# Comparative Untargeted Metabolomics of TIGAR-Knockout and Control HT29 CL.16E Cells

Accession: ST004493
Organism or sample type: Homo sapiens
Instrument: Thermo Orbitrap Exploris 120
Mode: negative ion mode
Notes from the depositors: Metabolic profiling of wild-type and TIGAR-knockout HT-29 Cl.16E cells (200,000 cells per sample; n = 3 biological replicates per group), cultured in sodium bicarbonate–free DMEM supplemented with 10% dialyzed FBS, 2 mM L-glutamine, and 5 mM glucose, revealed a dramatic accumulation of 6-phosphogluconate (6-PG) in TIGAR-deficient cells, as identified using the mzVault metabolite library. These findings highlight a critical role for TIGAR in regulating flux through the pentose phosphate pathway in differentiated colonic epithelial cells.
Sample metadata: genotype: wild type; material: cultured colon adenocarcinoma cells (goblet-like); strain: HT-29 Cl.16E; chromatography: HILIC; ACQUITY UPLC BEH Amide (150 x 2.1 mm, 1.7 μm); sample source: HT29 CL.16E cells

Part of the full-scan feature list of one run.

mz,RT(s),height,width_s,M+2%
161.046,257,2.8e6,2,-
76.970,258,6.3e6,2,-
426.012,258,2.0e6,2,-
200.129,258,1.4e6,3,-
164.955,258,1.9e6,1,-
243.062,258,5.7e5,3,-
182.970,258,5.1e5,58,-
332.992,258,5.9e5,2,-
166.996,258,5.0e5,3,-
130.087,259,5.8e5,1,-
112.052,259,1.1e6,4,-
87.045,259,8.1e5,4,-
252.063,259,4.8e6,3,-
164.955,259,2.2e6,4,-
112.961,259,2.0e6,4,-
286.050,259,9.8e5,4,-
124.007,260,3.6e6,4,-
173.003,260,1.1e6,1,-
218.103,260,6.0e5,2,-
289.068,260,1.9e6,9,-
100.004,260,5.5e5,8,-
173.003,261,2.4e6,1,4
213.017,261,1.5e6,8,-
135.945,261,8.9e5,8,-
134.047,261,6.8e5,6,-
290.088,261,2.8e6,3,-
120.067,261,5.0e5,5,-
293.045,261,8.1e5,11,-
324.027,261,5.7e5,2,-
533.113,262,8.4e5,2,-
258.075,262,2.1e6,2,41
222.098,262,2.4e6,3,-
324.051,262,6.3e5,3,-
76.970,263,6.5e6,4,-
257.043,263,1.4e6,4,-
166.018,263,2.1e6,2,-
194.906,263,2.1e6,8,-
112.052,263,1.2e6,5,-
134.047,263,7.6e5,12,-
221.067,263,7.5e5,4,-
193.035,264,2.8e6,6,-
112.961,264,2.1e6,4,-
116.929,264,1.4e6,7,-
163.025,264,1.2e6,7,-
232.925,264,5.8e5,6,-
124.007,265,2.5e6,4,-
256.059,265,1.5e6,5,51
134.895,265,8.9e5,1,-
218.103,265,6.5e5,1,-
398.104,265,5.4e5,4,-
208.935,265,5.0e5,5,-
89.024,265,2.1e6,5,-
371.104,265,5.2e5,4,-
71.014,265,4.5e6,2,-
115.004,265,3.3e6,2,-
72.993,265,8.4e5,5,-
325.184,265,5.5e5,14,-
200.129,266,1.1e6,3,-
113.024,266,1.1e6,6,-
243.062,266,8.7e5,2,-
215.033,266,6.1e6,3,30
179.056,266,3.5e6,3,3
89.024,266,2.7e6,2,-
367.105,266,1.5e6,2,-
336.033,266,1.3e6,4,-
103.004,266,5.4e5,8,-
393.072,266,4.7e5,3,-
218.067,267,4.3e6,2,-
168.981,267,2.2e6,2,-
245.114,267,7.9e5,2,-
101.024,267,1.7e6,2,-
130.087,267,6.4e6,14,-
76.970,268,6.4e6,3,-
112.961,268,2.3e6,4,-
172.958,268,1.5e6,9,-
200.056,268,3.9e6,3,-
95.980,268,7.9e5,1,-
156.067,268,5.5e5,3,-
87.009,268,1.5e6,2,-
117.019,268,8.2e5,3,-
112.961,269,2.0e6,2,-
101.024,269,1.5e6,1,-
284.035,269,1.4e6,2,5
324.027,269,5.7e5,3,-
76.970,269,6.4e6,2,-
280.542,269,8.2e5,4,-
135.945,269,7.6e5,1,-
117.019,269,6.1e6,1,-
101.024,270,1.6e6,4,-
164.955,270,2.5e6,11,-
73.029,271,3.6e6,2,-
99.009,271,7.3e5,3,-
242.103,271,8.0e5,44,-
515.102,271,6.8e5,8,-
154.947,272,2.4e6,22,-
172.958,272,2.1e6,10,-
196.994,272,1.1e6,15,-
135.945,272,7.9e5,13,-
358.032,272,7.4e5,5,-
161.046,272,5.6e5,2,-
195.051,272,4.3e6,8,-
116.929,272,1.3e6,10,-
204.051,272,1.0e6,2,-
211.001,272,8.9e5,27,-
232.925,272,6.4e5,6,-
163.025,272,6.0e5,7,-
203.056,272,5.5e5,3,-
185.045,272,4.7e5,5,-
318.040,272,1.6e6,10,-
193.035,272,6.9e5,5,-
222.098,272,5.4e5,3,-
112.961,273,2.0e6,4,-
124.007,273,1.2e6,3,-
95.980,273,9.0e5,6,-
134.895,273,6.5e5,1,-
318.077,273,3.2e6,2,5
164.955,273,2.2e6,2,-
170.046,273,1.1e6,1,-
272.061,273,6.4e5,9,-
194.906,273,2.4e6,5,-
138.971,273,8.3e5,2,-
225.052,274,1.0e6,8,-
231.099,274,8.9e5,2,-
128.035,274,2.2e6,4,-
144.067,274,6.0e5,2,-
306.040,274,5.2e5,3,-
324.051,274,1.7e6,3,-
87.020,274,1.0e6,10,-
378.151,274,1.5e6,2,-
87.009,275,2.1e6,3,-
103.004,275,1.1e6,4,-
186.041,275,8.6e5,2,-
119.017,275,6.2e6,45,-
112.961,275,2.0e6,1,-
292.061,275,1.1e6,4,-
278.088,275,7.2e5,4,-
314.065,275,5.8e5,4,-
193.035,275,7.5e5,7,-
275.034,275,5.3e5,6,-
274.050,275,4.9e5,5,-
533.113,275,1.4e6,6,8
165.034,275,1.1e6,2,-
167.997,275,9.1e5,5,-
563.076,275,5.9e5,8,-
218.103,276,1.9e6,1,-
134.895,276,1.8e6,1,-
518.102,276,7.4e5,6,-
371.104,276,5.0e5,5,-
551.076,276,5.8e5,6,-
87.009,277,2.6e6,5,-
164.955,277,2.0e6,2,-
103.004,277,1.5e6,2,-
462.092,277,5.3e5,3,-
433.194,277,4.9e5,3,-
384.152,277,1.1e6,2,-
74.025,277,9.7e5,4,-
124.007,278,5.2e6,1,-
134.895,278,1.9e6,1,-
101.024,278,1.3e6,3,-
134.047,278,1.1e6,3,-
298.070,278,7.2e5,1,-
136.892,278,6.8e5,1,-
164.955,278,2.2e6,2,-
218.103,278,2.1e6,1,-
138.971,278,1.6e6,3,-
280.104,278,1.4e6,12,-
286.068,278,6.6e5,5,-
287.034,278,6.4e5,9,-
145.014,278,5.9e5,2,-
261.055,278,4.8e5,6,-
100.004,278,4.8e5,6,-
132.868,278,4.8e5,1,-
147.030,278,5.5e6,2,-
324.051,278,3.5e6,3,-
562.092,278,3.3e6,3,7
129.019,278,3.1e6,3,-
240.063,278,1.1e6,3,-
211.997,278,1.0e6,2,-
282.042,278,1.1e6,6,-
270.073,278,4.8e5,3,-
256.040,279,1.6e6,2,-
252.063,279,1.2e6,3,-
214.083,279,7.0e5,2,-
258.073,279,6.3e5,2,-
226.083,279,1.0e6,7,-
242.078,279,8.5e5,6,-
306.057,279,7.3e5,6,-
202.083,279,5.7e5,2,-
300.030,279,5.5e5,2,-
259.039,279,5.4e5,7,-
112.961,279,2.0e6,5,-
114.020,279,2.0e6,1,-
156.030,279,1.0e6,1,-
580.103,280,1.4e6,4,-
130.051,280,6.2e6,1,-
114.020,280,6.1e6,2,-
424.579,280,2.4e6,3,-
850.165,280,1.5e6,3,9
112.040,280,7.5e5,2,-
259.005,280,5.8e5,3,-
273.966,280,4.9e5,2,-
408.162,280,4.8e5,3,-
88.040,280,4.8e6,2,-
156.030,280,2.5e6,2,-
115.004,280,1.9e6,2,-
242.044,280,1.0e6,2,-
561.108,280,6.4e5,3,-
479.109,280,5.2e5,2,-
257.078,281,3.8e6,2,-
239.067,281,5.9e5,2,-
112.961,281,2.0e6,5,-
305.069,281,8.5e5,4,-
243.028,281,9.6e5,2,-
197.093,282,8.6e5,49,-
231.062,282,1.9e6,2,-
258.073,283,1.8e6,4,-
116.072,283,1.0e6,1,-
78.959,283,9.0e5,5,-
172.958,283,2.2e6,4,-
261.073,283,1.3e6,2,-
181.072,284,5.6e6,4,-
101.024,284,1.3e6,2,-
196.002,284,7.9e5,3,-
270.073,284,7.4e5,2,-
135.945,284,6.0e5,4,-
114.958,284,5.6e5,1,-
326.039,284,2.0e6,3,-
134.047,285,9.1e5,6,-
417.571,285,4.8e5,3,-
243.062,285,5.5e6,2,-
78.959,285,1.0e6,3,-
196.994,285,1.0e6,1,-
166.975,285,8.6e5,3,-
199.001,285,6.9e5,4,-
96.970,285,2.1e6,5,-
111.020,285,8.0e5,9,-
116.072,286,2.2e6,4,-
154.947,286,2.9e6,7,-
172.958,286,2.3e6,2,-
195.051,286,7.5e5,5,-
116.929,286,7.4e5,4,-
348.086,287,3.4e6,3,5
112.961,287,2.1e6,6,-
196.994,287,1.1e6,4,-
95.980,287,9.4e5,14,-
324.027,287,5.4e5,3,-
78.959,287,1.2e6,2,-
284.035,287,8.8e5,3,-
163.003,287,7.2e5,3,-
784.150,288,6.1e6,2,7
258.055,288,5.7e5,4,-
663.048,288,5.6e5,2,-
607.114,288,5.1e5,3,-
134.047,288,3.7e6,6,-
172.958,288,1.8e6,2,-
391.571,288,9.2e5,2,-
562.092,288,8.6e5,4,-
806.132,288,5.0e5,2,-
664.118,288,4.9e6,2,6
224.068,288,1.7e6,4,-
225.052,288,7.2e5,3,-
266.545,288,6.8e5,2,-
533.113,288,7.9e5,6,-
556.079,288,6.8e5,2,-
686.100,288,6.1e5,2,-
335.067,289,1.8e6,3,-
71.014,289,2.2e6,1,-
215.033,289,2.9e6,2,-
124.007,289,2.0e6,1,-
172.025,289,1.9e6,2,-
128.035,289,1.3e6,14,-
134.895,289,1.3e6,2,-
218.103,289,1.3e6,2,-
570.076,289,7.5e5,2,-
619.070,289,7.5e5,2,-
174.041,289,5.3e5,1,-
564.108,289,5.3e5,5,-
89.024,289,2.9e6,1,-
352.996,289,5.1e5,2,-
229.012,290,6.5e5,4,-
302.099,290,6.2e5,2,-
112.052,290,1.1e6,24,-
71.014,290,5.5e6,1,-
179.056,290,1.6e6,2,-
101.024,291,1.2e6,4,-
308.992,291,8.7e5,2,-
275.022,291,7.5e5,3,-
314.965,291,6.0e5,2,-
113.024,291,1.6e6,2,-
236.988,291,1.2e6,4,-
276.973,291,1.2e6,2,-
320.067,291,1.1e6,3,42
321.064,291,4.4e6,3,2
112.961,291,1.9e6,3,-
278.981,291,5.0e5,5,-
124.007,292,7.6e5,4,-
71.014,292,6.1e6,4,-
135.018,292,1.1e6,5,-
151.018,292,6.3e5,3,-
89.024,292,4.6e6,5,-
179.056,292,2.3e6,4,-
193.035,292,1.9e6,5,7
113.024,292,1.7e6,3,-
535.081,292,1.6e6,2,-
72.993,292,1.5e6,6,-
195.051,292,9.0e5,5,-
367.105,293,1.1e6,3,-
85.029,293,1.1e6,6,-
326.043,293,6.6e5,6,-
135.945,293,6.0e5,8,-
331.072,293,5.3e6,18,5
119.035,293,8.5e5,6,-
353.053,293,6.2e5,7,-
87.009,293,2.2e6,4,-
101.024,293,1.4e6,3,-
161.046,293,7.5e5,5,-
182.967,293,6.1e5,1,-
215.033,294,3.1e6,3,38
89.024,294,3.8e6,2,-
242.080,294,1.9e6,2,-
116.007,294,7.8e5,2,-
297.083,294,7.4e5,2,-
523.081,294,5.5e5,2,-
320.092,295,2.1e6,3,-
134.047,295,2.1e6,4,-
548.113,295,5.1e5,3,-
408.015,295,5.0e5,2,-
386.033,295,4.3e6,3,10
353.059,295,1.7e6,3,-
118.999,296,4.8e5,8,-
537.097,296,6.2e6,4,8
194.906,297,1.9e6,2,-
233.078,297,1.3e6,3,-
400.079,297,1.0e6,3,-
268.045,297,6.3e5,3,-
561.108,297,5.4e5,3,-
291.029,297,1.1e6,4,-
353.029,297,2.5e6,4,5
536.113,297,5.6e5,7,-
324.094,298,5.1e5,4,-
116.929,298,1.0e6,8,-
217.083,298,7.7e5,2,-
239.034,298,5.1e5,3,-
172.958,298,2.2e6,4,-
154.947,298,2.5e6,6,-
308.056,298,2.4e6,3,5
225.052,298,1.6e6,3,-
243.062,298,1.0e6,3,-
135.945,298,5.8e5,5,-
326.039,298,4.7e5,3,-
194.906,299,2.1e6,6,-
403.555,299,1.8e6,3,-
808.119,299,1.2e6,3,10
505.118,299,1.0e6,3,11
232.925,299,5.0e5,6,-
112.961,299,1.9e6,3,-
196.994,299,1.0e6,9,-
445.157,299,8.6e5,2,-
129.019,300,1.4e6,2,-
580.103,300,1.3e6,3,8
233.078,300,1.1e6,2,-
98.965,300,5.3e5,2,-
542.081,300,9.5e5,2,-
111.009,301,5.0e6,2,-
288.120,301,6.0e5,4,-
253.093,301,2.4e6,2,-
130.023,301,1.1e6,2,-
268.130,301,7.1e5,49,-
146.046,301,6.5e5,1,-
485.102,302,6.1e5,2,-
144.967,302,5.9e5,2,-
287.052,302,1.3e6,7,-
243.028,302,1.1e6,3,-
223.036,302,4.9e5,4,-
359.044,303,6.3e5,3,-
115.004,303,3.2e6,4,-
344.070,303,5.3e5,2,-
480.104,303,4.7e5,2,-
337.063,303,1.5e6,4,-
88.040,303,9.2e5,3,-
171.041,303,6.9e5,2,-
353.036,303,6.3e5,4,-
168.028,304,3.2e6,2,-
352.045,304,2.2e6,3,8
331.055,304,1.4e6,4,8
226.996,304,8.8e5,5,-
280.020,304,4.8e5,2,-
418.005,304,1.1e6,2,-
266.940,304,8.8e5,4,-
534.097,304,7.4e5,2,-
344.032,304,7.1e5,2,-
168.028,305,3.9e6,1,-
78.959,305,3.3e6,2,-
328.059,305,2.6e6,3,5
110.985,305,1.4e6,4,-
497.093,305,5.9e5,2,-
533.113,305,5.2e5,3,-
288.066,305,9.9e5,3,-
184.002,305,8.8e5,5,-
673.231,305,7.1e5,4,-
